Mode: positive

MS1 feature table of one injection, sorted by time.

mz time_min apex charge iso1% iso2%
415.286 16.67 9.6e1 - - -
261.143 16.67 8.4e1 - - -
476.409 16.67 6.6e1 - - -
421.336 16.67 5.8e1 - - -
639.645 16.67 3.9e1 - - -
535.476 16.68 1.2e2 - - -
539.514 16.68 9.5e1 - - -
429.233 16.68 9.3e1 - - -
671.571 16.68 6.3e1 - - -
291.247 16.68 6.2e1 - - -
704.690 16.68 5.5e1 - - -
630.458 16.68 5.4e1 - - -
707.476 16.68 5.3e1 - - -
758.576 16.68 5.1e1 - - -
472.361 16.68 4.7e1 - - -
357.256 16.68 1.3e2 - - -
424.357 16.68 1.1e2 - - -
507.449 16.68 1.0e2 - - -
533.462 16.68 9.7e1 - - -
631.559 16.68 9.6e1 - - -
443.324 16.68 8.9e1 - - -
678.654 16.68 8.3e1 1 58 -
501.385 16.68 8.2e1 - - -
555.551 16.68 5.5e1 - - -
426.380 16.68 5.3e1 - - -
389.280 16.68 4.1e1 - - -
717.519 16.68 3.7e1 - - -
650.628 16.69 1.3e2 - - -
567.536 16.69 1.2e2 - - -
591.535 16.69 1.2e2 - - -
619.571 16.69 1.1e2 - - -
394.315 16.69 1.0e2 - - -
505.434 16.69 9.8e1 - - -
449.370 16.69 9.1e1 - - -
627.520 16.69 8.5e1 - - -
453.398 16.69 7.9e1 - - -
575.405 16.69 7.0e1 - - -
637.626 16.69 6.8e1 - - -
533.348 16.69 5.6e1 - - -
102.092 16.69 5.4e1 - - -
694.681 16.69 4.8e1 - - -
405.301 16.69 4.2e1 - - -
385.277 16.69 3.7e1 - - -
605.555 16.70 1.3e2 - - -
664.630 16.70 1.1e2 - - -
581.553 16.70 1.1e2 - - -
598.509 16.70 1.1e2 - - -
657.544 16.70 1.1e2 - - -
547.484 16.70 9.8e1 - - -
423.345 16.70 9.4e1 - - -
701.565 16.70 9.1e1 - - -
671.555 16.70 8.4e1 - - -
354.280 16.70 5.6e1 - - -
702.668 16.70 4.9e1 - - -
687.631 16.70 4.0e1 - - -
487.365 16.71 1.0e2 - - -
489.400 16.71 8.3e1 - - -
555.433 16.71 8.2e1 - - -
663.456 16.71 7.3e1 - - -
675.629 16.71 6.3e1 - - -
616.435 16.71 6.0e1 - - -
541.533 16.71 5.3e1 - - -
653.657 16.71 4.2e1 - - -
409.338 16.71 3.6e1 - - -
702.517 16.72 1.1e2 - - -
491.415 16.72 9.2e1 - - -
511.477 16.72 9.1e1 - - -
685.559 16.72 9.0e1 - - -
653.540 16.72 8.4e1 - - -
467.421 16.72 7.2e1 - - -
474.379 16.72 5.2e1 - - -
382.328 16.72 4.4e1 - - -
513.411 16.73 9.0e1 - - -
746.552 16.73 8.2e1 - - -
497.465 16.73 8.1e1 - - -
533.361 16.73 6.5e1 - - -
541.429 16.73 6.0e1 - - -
713.597 16.73 5.8e1 - - -
651.530 16.73 5.5e1 - - -
577.375 16.73 4.8e1 - - -
363.294 16.73 3.7e1 - - -
551.503 16.73 1.3e2 - - -
584.485 16.73 1.3e2 - - -
415.290 16.73 9.4e1 - - -
649.612 16.73 8.9e1 - - -
273.162 16.73 8.2e1 - - -
473.358 16.73 8.1e1 - - -
569.563 16.73 7.7e1 - - -
421.344 16.73 6.0e1 - - -
535.468 16.74 1.2e2 - - -
586.509 16.74 1.1e2 - - -
579.546 16.74 1.1e2 - - -
638.630 16.74 1.0e2 - - -
647.588 16.74 9.8e1 - - -
399.299 16.74 7.1e1 - - -
555.542 16.74 6.8e1 - - -
279.158 16.74 6.8e1 - - -
217.103 16.74 6.7e1 - - -
471.365 16.74 6.3e1 - - -
683.566 16.74 6.2e1 - - -
716.548 16.74 5.8e1 - - -
742.607 16.74 5.7e1 - - -
772.572 16.74 4.3e1 - - -
700.542 16.75 1.3e2 - - -
726.605 16.75 7.8e1 - - -
652.641 16.75 7.7e1 - - -
556.560 16.75 5.4e1 - - -
355.284 16.75 5.1e1 - - -
513.510 16.75 4.5e1 - - -
624.181 16.75 4.4e1 - - -
581.563 16.76 1.0e2 - - -
490.418 16.76 9.0e1 - - -
443.329 16.76 8.1e1 - - -
707.468 16.76 5.4e1 - - -
747.564 16.76 5.3e1 - - -
349.288 16.76 3.9e1 - - -
785.609 16.76 3.4e1 - - -
676.642 16.77 1.0e2 - - -
499.393 16.77 9.8e1 - - -
627.506 16.77 8.4e1 - - -
439.376 16.77 7.7e1 - - -
515.409 16.77 7.3e1 - - -
425.369 16.77 6.4e1 - - -
369.311 16.77 5.1e1 - - -
832.611 16.77 5.1e1 - - -
456.427 16.77 4.5e1 - - -
523.377 16.77 3.4e1 - - -
678.657 16.78 9.3e1 - - -
366.314 16.78 8.4e1 - - -
583.575 16.78 7.9e1 - - -
484.480 16.78 5.6e1 - - -
336.284 16.78 4.5e1 - - -
568.457 16.79 1.1e2 - - -
609.588 16.79 1.0e2 - - -
451.377 16.79 1.0e2 - - -
554.431 16.79 6.2e1 - - -
605.559 16.79 1.2e2 - - -
509.458 16.79 1.1e2 - - -
698.584 16.79 1.1e2 - - -
527.415 16.79 1.0e2 - - -
616.438 16.79 8.4e1 - - -
597.588 16.79 8.1e1 - - -
405.304 16.79 5.8e1 - - -
514.424 16.79 5.5e1 - - -
714.660 16.79 4.3e1 - - -
412.372 16.79 3.5e1 - - -
438.377 16.80 1.3e2 - - -
498.387 16.80 1.3e2 - - -
531.423 16.80 1.3e2 - - -
702.527 16.80 1.2e2 - - -
557.445 16.80 1.2e2 - - -
504.432 16.80 1.1e2 - - -
850.220 16.80 1.1e2 1 77 62
519.443 16.80 1.1e2 - - -
517.420 16.80 1.1e2 - - -
674.626 16.80 1.0e2 - - -
530.446 16.80 9.4e1 - - -
475.381 16.80 9.3e1 - - -
102.088 16.80 7.3e1 - - -
716.675 16.80 6.8e1 - - -
352.295 16.80 5.2e1 - - -
368.305 16.80 4.9e1 - - -
570.575 16.80 4.8e1 - - -
512.401 16.81 1.3e2 - - -
525.498 16.81 1.3e2 - - -
595.577 16.81 1.0e2 - - -
539.512 16.81 1.0e2 - - -
655.537 16.81 1.0e2 - - -
464.407 16.81 9.9e1 - - -
487.365 16.81 9.9e1 - - -
447.351 16.81 9.1e1 - - -
366.308 16.81 9.0e1 - - -
585.489 16.81 7.9e1 - - -
397.332 16.81 6.3e1 - - -
705.490 16.81 5.9e1 - - -
444.339 16.81 4.2e1 - - -
511.376 16.81 4.1e1 - - -
382.323 16.81 4.1e1 - - -
182.188 16.81 3.6e1 - - -
684.569 16.82 1.3e2 - - -
619.559 16.82 1.2e2 - - -
633.569 16.82 1.2e2 - - -
455.385 16.82 1.0e2 - - -
507.452 16.82 1.0e2 - - -
543.430 16.82 1.0e2 - - -
585.473 16.82 9.5e1 - - -
380.318 16.82 7.8e1 - - -
690.658 16.82 7.3e1 - - -
367.297 16.82 5.2e1 - - -
402.287 16.82 4.5e1 - - -
544.464 16.83 1.1e2 - - -
746.546 16.83 8.0e1 - - -
515.418 16.83 7.6e1 - - -
790.581 16.83 5.6e1 - - -
427.384 16.83 5.0e1 - - -
677.656 16.83 4.9e1 - - -
730.687 16.83 3.4e1 - - -
551.511 16.84 1.4e2 - - -
587.489 16.84 1.2e2 - - -
558.462 16.84 1.1e2 - - -
490.413 16.84 9.9e1 - - -
497.375 16.84 7.9e1 - - -
291.250 16.84 5.6e1 - - -
471.352 16.84 5.0e1 - - -
442.349 16.84 4.3e1 - - -
603.525 16.84 1.3e2 - - -
640.545 16.84 1.2e2 - - -
493.428 16.84 1.1e2 - - -
547.467 16.84 1.1e2 - - -
712.597 16.84 1.0e2 - - -
635.592 16.84 9.9e1 - - -
423.339 16.84 9.3e1 - - -
371.292 16.84 8.6e1 - - -
501.392 16.84 8.4e1 - - -
486.382 16.84 7.0e1 - - -
377.300 16.84 5.6e1 - - -
703.645 16.84 5.4e1 - - -
556.571 16.84 5.0e1 2 85 -
349.280 16.84 4.3e1 - - -
593.550 16.85 1.3e2 - - -
559.464 16.85 1.2e2 - - -
511.479 16.85 1.1e2 - - -
451.385 16.85 1.0e2 - - -
599.493 16.85 9.1e1 - - -
461.370 16.85 8.4e1 - - -
540.144 16.85 7.3e1 - - -
644.472 16.85 6.1e1 - - -
665.649 16.85 5.9e1 - - -
550.162 16.85 5.9e1 - - -
745.575 16.85 5.8e1 - - -
433.339 16.85 5.5e1 - - -
369.304 16.85 4.6e1 - - -
832.619 16.85 4.4e1 - - -
639.647 16.85 4.3e1 - - -
389.276 16.85 3.8e1 - - -
660.606 16.86 1.3e2 1 60 -
702.518 16.86 1.3e2 1 59 -
613.501 16.86 1.1e2 - - -
527.407 16.86 1.1e2 - - -
439.380 16.86 7.9e1 - - -
555.545 16.86 7.2e1 - - -
619.427 16.86 6.2e1 - - -
665.554 16.86 4.7e1 - - -
571.454 16.87 1.4e2 - - -
575.502 16.87 1.0e2 - - -
459.332 16.87 9.1e1 - - -
475.386 16.87 8.8e1 - - -
437.370 16.87 8.1e1 - - -
582.462 16.87 7.1e1 - - -
217.106 16.87 6.0e1 - - -
680.672 16.87 5.7e1 - - -
383.327 16.87 4.3e1 - - -
593.555 16.88 1.4e2 - - -
591.540 16.88 1.3e2 - - -
642.562 16.88 1.3e2 - - -
698.594 16.88 1.2e2 - - -
491.406 16.88 1.2e2 - - -
726.603 16.88 1.0e2 - - -
543.439 16.88 9.6e1 - - -
627.518 16.88 8.7e1 - - -
473.359 16.88 8.7e1 - - -
422.359 16.88 7.9e1 - - -
704.676 16.88 6.9e1 - - -
659.610 16.88 6.0e1 - - -
679.442 16.88 3.6e1 - - -
485.374 16.89 1.4e2 - - -
558.472 16.89 1.1e2 - - -
745.556 16.89 6.1e1 - - -
741.610 16.89 5.3e1 - - -
790.572 16.89 4.9e1 - - -
682.585 16.90 9.6e1 - - -
395.332 16.90 5.9e1 - - -
460.379 16.90 5.2e1 - - -
660.617 16.90 1.2e2 1 53 -
577.522 16.90 1.2e2 - - -
544.460 16.90 1.2e2 - - -
393.307 16.90 1.2e2 - - -
505.428 16.90 1.1e2 - - -
465.394 16.90 9.9e1 - - -
654.560 16.90 9.8e1 - - -
542.545 16.90 5.2e1 - - -
719.507 16.90 3.7e1 - - -
466.411 16.91 1.2e2 - - -
647.602 16.91 9.4e1 - - -
611.609 16.91 6.3e1 - - -
722.601 16.91 6.1e1 - - -
500.399 16.91 6.0e1 - - -
772.577 16.91 4.6e1 - - -
674.614 16.92 1.1e2 - - -
441.349 16.92 9.7e1 - - -
425.359 16.92 7.5e1 - - -
540.435 16.92 7.5e1 - - -
474.378 16.92 6.6e1 - - -
514.417 16.92 6.6e1 - - -
433.345 16.92 5.3e1 - - -
291.245 16.92 4.8e1 - - -
707.471 16.92 4.7e1 - - -
579.539 16.93 1.4e2 - - -
464.402 16.93 1.1e2 - - -
696.602 16.93 8.6e1 - - -
704.669 16.93 7.3e1 - - -
683.567 16.93 6.1e1 - - -
407.328 16.93 5.8e1 - - -
684.581 16.94 1.4e2 - - -
664.644 16.94 1.1e2 - - -
371.284 16.94 8.3e1 - - -
619.435 16.94 6.4e1 - - -
403.291 16.94 6.1e1 - - -
704.520 16.94 5.1e1 - - -
412.374 16.94 4.4e1 - - -
215.124 16.94 3.7e1 - - -
585.461 16.95 1.1e2 - - -
789.440 16.95 1.1e2 - - -
678.638 16.95 1.0e2 - - -
659.594 16.95 6.7e1 - - -
367.305 16.95 6.3e1 - - -
653.650 16.95 5.1e1 - - -
434.359 16.95 4.9e1 - - -
416.301 16.95 3.5e1 - - -
621.584 16.95 1.2e2 - - -
657.536 16.95 1.2e2 - - -
533.461 16.95 1.1e2 - - -
652.639 16.95 8.4e1 - - -
394.326 16.95 8.2e1 - - -
489.403 16.95 7.7e1 - - -
582.471 16.95 7.1e1 - - -
413.266 16.95 6.8e1 - - -
457.333 16.95 5.5e1 - - -
663.446 16.95 5.2e1 - - -
772.199 16.95 4.2e1 - - -
700.548 16.96 1.0e2 - - -
545.454 16.96 8.7e1 - - -
502.417 16.96 7.8e1 - - -
661.606 16.96 7.6e1 - - -
761.191 16.96 6.7e1 - - -
597.598 16.96 6.1e1 - - -
555.554 16.96 5.4e1 - - -
409.349 16.96 3.7e1 - - -
458.349 16.96 3.5e1 - - -
452.397 16.97 1.2e2 - - -
701.564 16.97 7.8e1 - - -
682.599 16.97 7.4e1 - - -
650.509 16.97 6.7e1 - - -
713.591 16.97 6.1e1 - - -
354.289 16.97 4.7e1 - - -
746.717 16.97 3.8e1 - - -
702.655 16.98 7.6e1 - - -
732.710 16.98 4.8e1 - - -
460.371 16.98 4.7e1 - - -
759.196 16.99 1.3e2 - - -
555.447 16.99 8.0e1 - - -
761.204 16.99 5.5e1 - - -
472.364 16.99 3.6e1 - - -
499.387 17.00 8.2e1 - - -
583.462 17.00 8.2e1 - - -
700.644 17.00 7.1e1 - - -
429.310 17.00 6.6e1 - - -
102.087 17.00 6.6e1 - - -
660.473 17.00 5.7e1 - - -
694.690 17.00 5.5e1 - - -
760.539 17.00 3.8e1 - - -
597.490 17.01 9.8e1 - - -
583.578 17.01 9.2e1 - - -
453.394 17.01 8.1e1 - - -
697.581 17.01 7.1e1 - - -
470.453 17.01 6.3e1 - - -
755.604 17.01 4.7e1 - - -
182.189 17.01 3.6e1 - - -
535.471 17.01 1.3e2 - - -
490.414 17.01 1.1e2 - - -
544.463 17.01 1.1e2 - - -
649.613 17.01 1.1e2 - - -
321.310 17.01 8.4e1 - - -
322.297 17.01 6.4e1 - - -
226.175 17.01 4.5e1 - - -
692.560 17.01 4.0e1 - - -
612.494 17.02 1.3e2 - - -
599.499 17.02 1.1e2 - - -
712.612 17.02 1.1e2 - - -
623.503 17.02 8.2e1 - - -
706.688 17.02 5.8e1 - - -
699.579 17.03 1.0e2 - - -
514.421 17.03 7.8e1 - - -
312.321 17.03 6.9e1 - - -
733.556 17.03 6.0e1 - - -
471.345 17.03 5.4e1 - - -
352.300 17.03 5.3e1 - - -
384.340 17.03 4.5e1 - - -
487.365 17.04 1.4e2 - - -
638.625 17.04 1.2e2 - - -
543.426 17.04 1.1e2 - - -
569.456 17.04 9.8e1 - - -
625.518 17.04 8.6e1 - - -
394.330 17.04 8.1e1 - - -
407.322 17.04 6.9e1 - - -
600.437 17.04 6.9e1 - - -
596.481 17.04 6.8e1 - - -
467.344 17.04 6.4e1 - - -
754.643 17.04 6.2e1 - - -
421.338 17.04 5.9e1 - - -
